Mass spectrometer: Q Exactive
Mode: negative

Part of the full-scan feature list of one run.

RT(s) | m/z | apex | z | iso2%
489 | 404.089 | 9.9e4 | - | -
489 | 329.063 | 9.6e4 | - | -
489 | 228.999 | 7.2e4 | - | -
489 | 563.049 | 5.7e4 | - | -
490 | 112.988 | 3.6e5 | - | -
490 | 100.988 | 2.0e5 | - | -
490 | 162.970 | 2.0e5 | - | -
490 | 354.058 | 1.9e5 | - | -
490 | 357.032 | 1.3e5 | - | -
490 | 342.022 | 1.2e5 | - | -
490 | 418.997 | 1.1e5 | - | -
490 | 354.068 | 9.0e4 | - | -
490 | 325.059 | 8.8e4 | - | -
491 | 349.040 | 4.3e5 | - | -
491 | 535.054 | 4.8e4 | - | -
492 | 332.993 | 1.5e5 | - | -
492 | 395.046 | 9.8e4 | - | -
492 | 323.027 | 8.5e4 | - | -
492 | 311.051 | 8.4e4 | - | -
493 | 470.033 | 5.2e4 | - | -
493 | 465.068 | 5.0e4 | - | -
493 | 507.059 | 3.8e4 | - | -
493 | 278.088 | 3.8e4 | - | -
493 | 328.061 | 5.0e5 | - | -
493 | 166.044 | 4.4e5 | - | -
493 | 173.070 | 3.9e5 | - | -
493 | 282.061 | 3.8e5 | - | -
493 | 278.070 | 2.9e5 | - | -
493 | 76.970 | 2.0e5 | - | -
493 | 270.947 | 1.9e5 | - | -
493 | 73.029 | 1.6e5 | - | -
493 | 361.959 | 1.6e5 | - | -
493 | 326.074 | 1.5e5 | - | -
493 | 369.014 | 1.5e5 | - | -
493 | 276.045 | 1.2e5 | - | -
493 | 497.024 | 1.2e5 | - | -
493 | 228.000 | 1.2e5 | - | -
493 | 493.062 | 1.1e5 | - | -
494 | 278.921 | 6.0e4 | - | -
494 | 457.069 | 4.9e4 | - | -
495 | 308.067 | 4.4e5 | - | -
495 | 211.002 | 3.9e5 | - | -
495 | 429.075 | 2.7e5 | - | -
495 | 272.944 | 1.5e5 | - | -
495 | 228.010 | 1.3e5 | - | -
495 | 437.074 | 1.1e5 | - | -
496 | 388.083 | 4.9e4 | - | -
496 | 363.075 | 3.9e4 | - | -
496 | 323.009 | 3.6e5 | - | -
496 | 346.119 | 3.5e5 | - | -
496 | 487.040 | 3.1e5 | - | -
496 | 460.048 | 2.6e5 | - | -
496 | 479.065 | 1.6e5 | - | -
497 | 403.064 | 4.3e4 | - | -
497 | 337.019 | 4.1e4 | - | -
498 | 104.007 | 4.3e5 | - | -
498 | 469.030 | 3.9e5 | - | -
498 | 309.024 | 2.4e5 | - | -
498 | 321.064 | 1.9e5 | - | -
498 | 274.076 | 1.7e5 | - | -
498 | 505.050 | 1.5e5 | - | -
498 | 377.035 | 1.4e5 | - | -
499 | 392.003 | 6.3e4 | - | -
499 | 345.069 | 5.7e4 | - | -
499 | 445.053 | 3.9e4 | - | -
499 | 392.065 | 2.8e5 | - | -
499 | 374.113 | 2.5e5 | - | -
499 | 279.078 | 2.3e5 | - | -
499 | 451.069 | 2.2e5 | - | -
499 | 409.081 | 2.0e5 | - | -
499 | 362.054 | 1.7e5 | - | -
499 | 367.051 | 1.7e5 | - | -
500 | 279.172 | 2.9e5 | - | -
500 | 280.040 | 5.9e4 | - | -
500 | 344.084 | 3.8e4 | - | -
500 | 278.037 | 1.9e5 | - | -
502 | 310.079 | 5.2e4 | - | -
502 | 449.106 | 4.8e4 | - | -
502 | 279.176 | 4.6e5 | - | -
502 | 278.927 | 4.3e5 | - | -
502 | 246.047 | 2.7e5 | - | -
503 | 493.125 | 4.7e4 | - | -
503 | 137.037 | 4.6e5 | - | -
503 | 192.989 | 3.1e5 | - | -
503 | 226.939 | 2.5e5 | - | -
503 | 287.039 | 1.7e5 | - | -
505 | 278.934 | 2.2e5 | - | -
505 | 330.022 | 3.7e4 | - | -
505 | 297.047 | 2.7e5 | - | -
505 | 311.052 | 2.0e5 | - | -
505 | 305.033 | 1.9e5 | - | -
505 | 326.074 | 1.4e5 | - | -
505 | 332.062 | 1.1e5 | - | -
505 | 423.077 | 1.1e5 | - | -
506 | 303.034 | 4.2e5 | - | -
506 | 135.045 | 2.9e5 | - | -
506 | 233.031 | 1.2e5 | - | -
506 | 295.031 | 9.4e4 | - | -
508 | 305.016 | 4.6e5 | - | -
508 | 249.026 | 4.2e5 | - | -
